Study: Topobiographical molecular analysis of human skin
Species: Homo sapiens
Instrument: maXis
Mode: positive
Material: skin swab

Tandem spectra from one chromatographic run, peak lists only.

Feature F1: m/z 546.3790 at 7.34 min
strong (>30%): 91.0513 159.1099 337.1053 338.1068 365.1305 477.7596 499.9928 511.3574

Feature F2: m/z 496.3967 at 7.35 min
strong (>30%): 479.3924 480.3940
medium (5-30%): 133.0847 177.1089 283.1737 285.2769 481.3975
weak (<5%): 195.1201 221.1362 241.2494 265.1664 329.3016 330.3070 391.3365 435.3625

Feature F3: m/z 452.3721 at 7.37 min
strong (>30%): 435.3660
medium (5-30%): 133.0849 177.1087 221.1348 239.1479 285.2784 436.3695
weak (<5%): 134.0834 151.0951 195.1198 197.2242 240.1503 241.2497 273.0273 286.2778 329.3051 347.3133 365.1312 391.3376 413.1788 414.1815 437.3737

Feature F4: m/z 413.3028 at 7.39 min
strong (>30%): 273.0264
medium (5-30%): 177.0882 252.0504 274.0276 275.0297 275.0770 291.0325 393.3347 394.3492 395.3645
weak (<5%): 105.0321 120.0766 123.0798 129.0485 141.1262 153.0571 163.0691 173.9983 178.0885 193.1552 199.2315 227.1213 266.0440 269.1369 273.1670 279.2333 319.0765 344.7673

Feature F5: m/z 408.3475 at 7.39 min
strong (>30%): 251.0444 391.3396
medium (5-30%): 133.0864 175.0151 177.1089 195.1200 196.1262 233.0293 252.0476 269.0600 285.2783 392.3432 393.3458
weak (<5%): 134.0853 151.0957 152.0610 153.0694 154.9717 168.1373 197.2219 215.0216 241.2516 253.0475 329.2999 352.3729 356.2762 361.2395 390.8746

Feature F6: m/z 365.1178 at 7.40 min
strong (>30%): 151.0946 347.3105
medium (5-30%): 105.0312 105.0679 133.0832 135.0822 147.1167 152.0991 163.0767 178.0897 197.2233 241.2491 243.0954 244.0953 259.8766 265.2501 285.2804 285.3126 288.9955 293.8722 302.1262 304.1026 326.1901 347.0747 348.3145 349.2895 349.3173 360.2652

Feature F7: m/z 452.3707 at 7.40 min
strong (>30%): 273.0259 413.1827 414.1875
medium (5-30%): 135.1192 175.0174 177.0908 190.1689 233.0228 237.2207 239.1397 239.1845 240.1546 251.0425 260.2421 274.0284 350.1521 365.1307 365.1573 379.1830 392.3382 395.2538 409.7925 431.1926 432.1958 435.3650 436.3581 437.3679 449.3235

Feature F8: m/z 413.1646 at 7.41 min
strong (>30%): 273.0272
medium (5-30%): 177.0858 251.0482 274.0277 275.0399 291.0348
weak (<5%): 95.0924 106.0934 139.0671 141.1120 147.1143 159.9688 179.0115 205.1540 207.1007 220.8905 232.1072 237.2176 253.0523 281.2469 292.0380 314.0515 330.9146 367.2460 393.3273 394.3618 397.2287 411.3374

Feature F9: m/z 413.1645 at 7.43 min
strong (>30%): 273.0265
medium (5-30%): 274.0283 291.0354
weak (<5%): 85.9330 105.0312 130.9958 145.1028 157.1000 177.0901 178.0949 227.0224 241.1131 251.0455 252.0485 253.0453 273.1373 273.2162 276.0446 293.0411 316.1320 356.9181 368.8326 379.2812 398.7596

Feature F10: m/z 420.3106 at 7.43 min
strong (>30%): 171.1366
medium (5-30%): 172.1388 173.1385
weak (<5%): 79.9035 105.0332 121.0239 139.1468 149.0546 171.0656 194.9526 195.1164 227.1243 251.0459 252.0551 253.0630 259.1879 335.2832 373.2367 374.8593 380.1127 401.2150 403.2584 403.2964 417.1890 418.1885

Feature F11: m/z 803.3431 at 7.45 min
strong (>30%): 413.1832 414.1840
medium (5-30%): 251.0443 252.0465 273.0252 391.1987 392.2086 415.1862
weak (<5%): 253.0503 274.0330 365.1396 393.2020 431.1931 432.1994

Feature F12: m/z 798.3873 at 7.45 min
strong (>30%): 251.0443
medium (5-30%): 252.0472 391.2005 392.2017 413.1810
weak (<5%): 153.0678 215.0243

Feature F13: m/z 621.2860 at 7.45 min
strong (>30%): 233.0757 234.0804
medium (5-30%): 101.0595 123.0401 169.0097 177.0910 180.9184 201.1160 228.2221 251.0459 265.0816 282.1711 309.2763 313.2200 320.1853 328.2038 336.1866 337.0948 378.2097 398.0173 399.1747 400.1782 413.3699 417.1917 450.2677 474.0166 523.4090 567.4457

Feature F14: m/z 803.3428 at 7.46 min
strong (>30%): 413.1824
medium (5-30%): 251.0448 414.1866
weak (<5%): 252.0480 273.0269 391.2023 392.2061 415.1873 431.1925

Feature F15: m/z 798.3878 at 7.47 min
strong (>30%): 251.0444 391.2007
medium (5-30%): 252.0479 392.2032 413.1829
weak (<5%): 153.0702 233.0350 253.0488 269.0561 393.2074

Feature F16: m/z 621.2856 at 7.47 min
strong (>30%): 177.0896 223.0958 233.0763 418.1788 618.2950
medium (5-30%): 106.0299 111.0440 123.0413 141.0836 147.0804 178.0948 195.1025 212.1552 235.0971 251.0491 261.1022 287.0276 326.0211 359.1187 377.1916 389.2722 399.1682 413.1970 417.1893 441.9658 445.2697 601.3385 618.4364

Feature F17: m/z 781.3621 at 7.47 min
strong (>30%): 251.0449
medium (5-30%): 252.0483 391.1998
weak (<5%): 153.0699 215.0201 233.0353 253.0518 269.0538 313.2891 392.2022

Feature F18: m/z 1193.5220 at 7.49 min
strong (>30%): 273.0264 413.1826 414.1859 803.3787 804.3819
medium (5-30%): 177.0863 274.0300 415.1853 805.3874
weak (<5%): 201.1131 273.1664 291.0322 377.1898 402.2147 416.2065 431.1891 577.2939 595.3077 602.3286 806.3976 977.4990 1001.5138 1177.6096 1178.6290

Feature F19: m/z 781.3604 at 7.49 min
strong (>30%): 251.0445
medium (5-30%): 252.0478 391.2020
weak (<5%): 153.0693 233.0328 365.1305 392.2004

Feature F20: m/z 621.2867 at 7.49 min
strong (>30%): 105.0315 177.0890 233.0740 417.1865
medium (5-30%): 101.0595 111.0420 118.9615 124.0788 129.0530 235.0819 243.0217 273.1636 275.0844 287.0672 329.1879 378.1886 379.2045 406.2342 409.2733 419.1910 481.1518 501.7593 548.7838 571.0224 594.2241 618.2891 618.7978 619.7822

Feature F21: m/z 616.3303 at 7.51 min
strong (>30%): 177.0878 377.1932 378.1928
medium (5-30%): 105.0314 111.0416 129.0493 137.0336 185.0091 201.1119 251.0442 265.0815 273.1681 275.0769 379.2010 401.2154 405.2355 406.2436 459.1920 473.2732 477.2938 478.2921 500.2421 599.3298 600.3307
weak (<5%): 220.9081 226.1335 341.1111 497.7660

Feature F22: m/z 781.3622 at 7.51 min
strong (>30%): 251.0441
medium (5-30%): 252.0486 391.2006 392.2021
weak (<5%): 153.0691 233.0346 250.1678 253.0496 269.0570 375.2057 392.1253 417.1865 455.2366 521.3643

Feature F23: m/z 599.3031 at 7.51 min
strong (>30%): 105.0316 177.0903 377.1931 401.2122
medium (5-30%): 129.0513 137.0354 177.1310 178.0915 183.1014 184.1147 200.1500 209.1140 228.1290 229.1361 251.0468 251.0806 265.0791 277.1937 289.1518 328.1868 378.1983 411.2263 428.2268 455.3488 558.7555 596.3787 597.3425 597.3831

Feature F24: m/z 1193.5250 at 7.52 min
strong (>30%): 413.1834 803.3768 804.3867
medium (5-30%): 177.0908 201.1106 273.0271 273.1651 274.0319 377.1902 401.2151 414.1860 415.1865 473.2678 805.3884 873.4971
weak (<5%): 101.0575 178.0909 183.0999 255.1556 347.3745 402.2168 577.3016 601.3190 795.4015 801.4222 806.3708 977.5091 1177.5975

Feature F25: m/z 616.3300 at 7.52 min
strong (>30%): 105.0314 177.0891 377.1929 378.2001 599.3349
medium (5-30%): 123.0431 178.1001 182.9995 201.1069 225.0405 227.1181 228.0479 247.0706 251.0535 255.0117 257.0636 275.0760 293.0852 308.0467 337.0984 341.0633 379.2025 405.2371 476.1052 477.2960 599.4161 600.3339 605.8341

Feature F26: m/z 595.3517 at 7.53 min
strong (>30%): 177.0946 201.1103 277.1025 278.2373 377.1951 553.4341
medium (5-30%): 163.1147 211.2411 251.0803 252.0423 273.1700 285.0169 315.2205 321.1180 337.0984 337.1532 349.1666 369.1570 371.2188 378.1923 397.6921 398.3346 405.2329 405.9737 453.3399 469.2321 501.1314 567.7251

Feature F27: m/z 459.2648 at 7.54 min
strong (>30%): 145.1198 319.1272
medium (5-30%): 105.0331 143.0337 146.1260 157.0127 167.0844 175.0125 177.0906 183.0182 189.1656 193.0224 216.1731 232.1948 261.1117 320.1325 321.1298 323.1304 353.8333 410.3396 434.0640 457.2534 457.3310
weak (<5%): 227.0821 266.1313 306.2500 361.0237 425.3380

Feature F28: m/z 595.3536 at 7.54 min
strong (>30%): 105.0270 109.0647 111.0399 141.1071 145.0213 177.0880 235.0116 251.0773 265.0912 273.1732 273.2751 277.0910 295.0489 297.2866 337.1060 377.1927 401.2125 426.8331 431.3097 447.3121 479.3860 517.3559 581.4883 593.4098 593.5067

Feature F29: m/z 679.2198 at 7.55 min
strong (>30%): 337.1012 365.1329 366.1378
medium (5-30%): 338.1062 367.1387
weak (<5%): 105.0678 137.0859 197.1293 212.9580 239.1812 253.0628 297.0501 311.9567 312.2552 335.1956 337.1677 339.1061 346.1971 407.3607 437.9289 444.3932 517.8788 522.2269 564.4515

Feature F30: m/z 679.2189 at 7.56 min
strong (>30%): 337.1025 365.1330 366.1366
medium (5-30%): 338.1063 367.1411
weak (<5%): 110.9707 196.0143 201.1046 243.1083 308.0746 327.1513 339.1031 368.1403 421.8285 514.3513 571.9441 596.3841 598.2921 609.8681 677.4182

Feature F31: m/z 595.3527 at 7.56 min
strong (>30%): 101.0615 102.0613 129.9805 149.0569 177.0892 233.0759 233.1713 251.1142 272.1884 283.2608 319.0442 335.6981 342.2654 361.1295 377.1919 377.2687 385.7576 401.3186 454.2122 469.2330 509.3046 517.3394

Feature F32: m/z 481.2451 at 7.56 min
strong (>30%): 105.0302 112.0835 119.0829 133.0815 141.1111 157.1173 177.0880 217.8572 218.9208 229.0367 231.2082 239.1443 252.1306 265.2485 283.1735 309.2785 310.1964 341.1043 353.0745 394.9412 412.7879 443.3669 461.3245 462.2815 462.3542 479.3730

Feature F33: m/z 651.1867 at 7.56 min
strong (>30%): 337.1032 338.1061
medium (5-30%): 247.0674 261.1083 332.7141 339.1069 648.3488 649.3442 649.5109
weak (<5%): 141.1142 215.1266 241.2153 293.1668 307.1470 312.9267 313.1650 337.2079 338.9223 351.1197 369.1913 482.1848 485.9028 510.3281 536.7518 537.3553 609.9172 630.0548 631.3430

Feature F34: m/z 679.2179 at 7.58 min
strong (>30%): 337.1022 365.1327
medium (5-30%): 338.1058 366.1384
weak (<5%): 111.0441 141.1167 194.9498 198.0293 215.1863 226.9414 228.1110 243.1084 259.2166 264.8648 285.1647 288.2517 289.1435 321.1216 336.1902 339.1165 343.0453 365.1930 367.1403 413.1840 474.2677 546.2501 595.3813 596.3758

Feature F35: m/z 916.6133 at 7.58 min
strong (>30%): 309.2770 321.9281 565.9617 677.9763 789.9919
medium (5-30%): 229.9183 247.9286 248.9155 249.9226 250.9123 258.9597 310.2806 319.9332 320.9145 330.9505 340.9165 341.9333 342.9180 431.9295 433.9420 453.9461 523.9477 545.9496 563.9596 566.9478 769.9977 807.9978 913.5921

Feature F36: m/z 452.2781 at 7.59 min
strong (>30%): 177.0895
medium (5-30%): 105.0319 111.0415 129.0520 178.0932 241.1834 313.2344 314.2336 413.1823 414.1832 435.2689
weak (<5%): 101.0585 106.0331 113.1300 117.0652 123.0433 130.0531 141.1134 201.1078 224.1735 251.0454 305.0948 305.1330 315.2382 365.1370 367.1429 382.1191 433.1989

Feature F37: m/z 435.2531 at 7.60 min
strong (>30%): 177.0892
medium (5-30%): 105.0312 106.0340 112.0491 123.0432 129.0532 135.0013 155.0150 178.0928 202.1040 233.0652 241.1748 251.0439 255.1609 255.1957 258.9798 295.1788 313.2356 314.2366 393.2205 416.0705 419.3415 433.1989
weak (<5%): 102.0593 161.1275 163.1299 195.1219 395.2931

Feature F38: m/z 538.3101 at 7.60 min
strong (>30%): 177.0882 199.1673
medium (5-30%): 105.0317 123.0412 178.0925 200.1711 201.1743 377.1917 378.1942 385.1136 399.2759 481.4910
weak (<5%): 106.0360 192.9396 211.0648 275.8943 338.0994 377.2348 379.1905 449.9513 460.2321 485.8503 508.0313 517.2729 518.9972 521.2825 523.4227 535.8127

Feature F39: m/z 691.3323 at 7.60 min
strong (>30%): 106.0360 177.0858 366.1378 377.2017 457.2411 571.4169
medium (5-30%): 133.0907 142.9377 157.0950 178.1002 217.8338 239.0858 250.1552 265.0951 283.2307 365.1392 376.9600 377.2688 378.2119 391.2832 395.3563 435.3119 449.2263 473.2378 524.3920 534.8329 572.4189 611.4716

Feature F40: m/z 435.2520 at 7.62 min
strong (>30%): 177.0886 178.0923
medium (5-30%): 91.0532 105.0317 106.0350 111.0409 129.0528 130.0585 147.0611 179.0965 199.1302 225.2165 234.0830 249.1405 251.0440 295.1616 313.2343 321.7096 365.1355 390.8585 392.1763 402.7552 403.1438 418.3445 422.3064 433.3222
weak (<5%): 251.1246 313.2814

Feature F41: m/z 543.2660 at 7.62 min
strong (>30%): 135.0789 141.1109 385.1158 525.2606 527.3743 528.3679
medium (5-30%): 107.0785 132.9577 142.1150 143.0813 145.1164 177.0888 177.1594 200.1651 291.0767 310.1544 337.1068 361.8704 386.1234 387.2155 388.2294 403.1413 439.3197 490.8676 493.8233 498.4910 507.4839 526.2635

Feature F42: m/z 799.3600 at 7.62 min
strong (>30%): 457.2539 458.2558
medium (5-30%): 105.0291 133.0861 157.1248 177.0891 251.0484 273.0221 331.2434 337.1039 352.8840 365.1382 366.8266 407.3608 413.2930 453.3144 455.3061 459.2552 459.3259 563.3657 622.2392 716.5514 717.5637 721.4926 735.3903 796.4085 797.4327

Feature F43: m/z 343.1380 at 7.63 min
strong (>30%): 105.0322 163.0738
medium (5-30%): 104.9598 106.0351 107.0374 164.0748 165.0756 240.2329 265.9269 297.1700 301.1417 319.0512 320.1424 331.2142
weak (<5%): 141.1071 205.1167 263.0718 295.2914

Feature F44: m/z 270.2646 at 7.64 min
strong (>30%): 106.0339 149.1321 164.0733 167.1024 203.1680 225.0106 251.0458 268.0613 268.1622

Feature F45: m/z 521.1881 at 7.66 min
strong (>30%): 101.0595 105.0300 107.0508 135.0809 169.1027 170.9797 177.0862 178.0932 209.0794 232.1312 264.1243 291.0737 385.1198 395.1230 403.1217 438.2911 461.1453 461.4143 480.5012 516.9880 519.3097 519.4025

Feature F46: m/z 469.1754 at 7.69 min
strong (>30%): 105.0980 177.2018 257.2288 361.3257
medium (5-30%): 91.1145 112.1165 123.1211 137.1796 161.0880 178.2060 196.0714 205.1724 239.2070 241.2262 258.2349 275.2529 362.3322 366.3274 377.4374 379.3446 380.3502 385.3626 400.4388 427.4685 439.4427 457.4588 466.6663 466.7151

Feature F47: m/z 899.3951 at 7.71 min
strong (>30%): 177.1455 377.3134 577.4819
medium (5-30%): 105.0652 178.1498 378.3177 578.4822 705.5742 706.5784 777.6432 778.6527
weak (<5%): 106.0702 111.0787 123.0808 124.0848 129.0934 183.1568 201.1736 202.1765 379.3159 383.3316 505.3961 579.4856 723.5844 779.6584

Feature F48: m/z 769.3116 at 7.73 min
strong (>30%): 365.1333 366.1355
medium (5-30%): 105.0332 115.0775 177.0881 228.2672 235.0575 243.0982 251.0428 337.1012 351.0193 362.3360 365.2141 367.1407 367.2663 377.1801 411.3434 470.2497 559.2915 625.3630 724.2781 745.1331 767.4546
weak (<5%): 766.5582

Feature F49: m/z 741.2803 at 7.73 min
strong (>30%): 337.1010 338.1067
medium (5-30%): 134.0996 189.0081 221.1328 251.0901 265.1626 272.1000 313.1590 333.2077 335.2359 339.1089 339.2829 365.1343 375.1095 383.2720 389.1704 462.1103 679.3459 738.2933 739.4206 739.4667

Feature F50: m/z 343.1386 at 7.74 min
strong (>30%): 105.0315 163.0730
medium (5-30%): 106.0377 164.0756 173.0580
weak (<5%): 165.0757 177.0405 218.0863 267.1931 268.0192 277.8827 307.1820 310.1966 310.3086 322.2127 327.0756 341.1679 341.2532

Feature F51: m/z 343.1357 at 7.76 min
strong (>30%): 105.0319 163.0740
medium (5-30%): 106.0375 109.0939 132.9944 141.1143 164.0771 190.9977 239.2398 240.2279 305.2523 339.2216
weak (<5%): 95.0827 107.0375 107.0827 165.0758 171.0370 261.0830 306.2768 326.2258 341.2322 341.2434
